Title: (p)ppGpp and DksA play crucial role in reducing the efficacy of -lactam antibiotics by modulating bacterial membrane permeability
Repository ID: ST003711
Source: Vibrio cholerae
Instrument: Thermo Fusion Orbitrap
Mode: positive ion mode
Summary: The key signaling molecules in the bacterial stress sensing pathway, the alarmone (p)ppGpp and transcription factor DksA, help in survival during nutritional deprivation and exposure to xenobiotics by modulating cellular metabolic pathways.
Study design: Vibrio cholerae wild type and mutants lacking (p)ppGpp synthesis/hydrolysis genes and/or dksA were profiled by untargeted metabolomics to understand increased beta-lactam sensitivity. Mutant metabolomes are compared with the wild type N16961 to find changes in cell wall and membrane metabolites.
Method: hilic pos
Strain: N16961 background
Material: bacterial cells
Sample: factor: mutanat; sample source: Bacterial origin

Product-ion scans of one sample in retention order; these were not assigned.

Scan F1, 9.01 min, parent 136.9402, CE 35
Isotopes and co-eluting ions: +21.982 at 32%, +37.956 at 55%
strong (>30%): 65.9166 81.0702 97.9975 113.8998

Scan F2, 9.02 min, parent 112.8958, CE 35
strong (>30%): 50.1699 51.9869 53.1211 71.4080 93.4926 95.5546 102.2023 112.8959

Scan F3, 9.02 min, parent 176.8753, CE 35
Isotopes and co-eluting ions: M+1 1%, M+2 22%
strong (>30%): 176.8762
medium (5-30%): 65.9379 81.0057 83.9201 94.1115 138.1790 161.1044

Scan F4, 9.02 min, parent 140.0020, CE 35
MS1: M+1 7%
strong (>30%): 69.0339 71.2308 80.1725 132.4296 135.8690

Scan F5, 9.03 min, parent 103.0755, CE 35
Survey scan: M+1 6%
strong (>30%): 58.0654 60.0447 61.0287 86.0968

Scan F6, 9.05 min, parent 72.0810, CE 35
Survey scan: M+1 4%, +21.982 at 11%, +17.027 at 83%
strong (>30%): 72.0812
weak (<5%): 50.7826 54.7265 68.5016

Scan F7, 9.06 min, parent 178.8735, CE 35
strong (>30%): 81.9122 88.0219 90.9409 178.8739

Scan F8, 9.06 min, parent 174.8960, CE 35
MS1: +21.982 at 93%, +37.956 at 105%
strong (>30%): 53.9640 57.9864 60.0560 70.0654
medium (5-30%): 68.9022 94.8596

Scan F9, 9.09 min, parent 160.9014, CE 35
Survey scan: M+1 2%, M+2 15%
strong (>30%): 160.9020
medium (5-30%): 58.0770 68.9704 96.8995 125.0972

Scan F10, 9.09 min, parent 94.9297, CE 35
strong (>30%): 55.5091 60.9828 75.2311 79.4371 92.1320 93.3105

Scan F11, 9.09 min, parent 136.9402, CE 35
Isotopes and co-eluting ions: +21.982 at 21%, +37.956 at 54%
strong (>30%): 73.9339 81.0701 95.0859 130.0591 131.8609
medium (5-30%): 57.8881

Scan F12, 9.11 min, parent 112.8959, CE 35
strong (>30%): 66.9434 72.0810 89.9796 110.0581
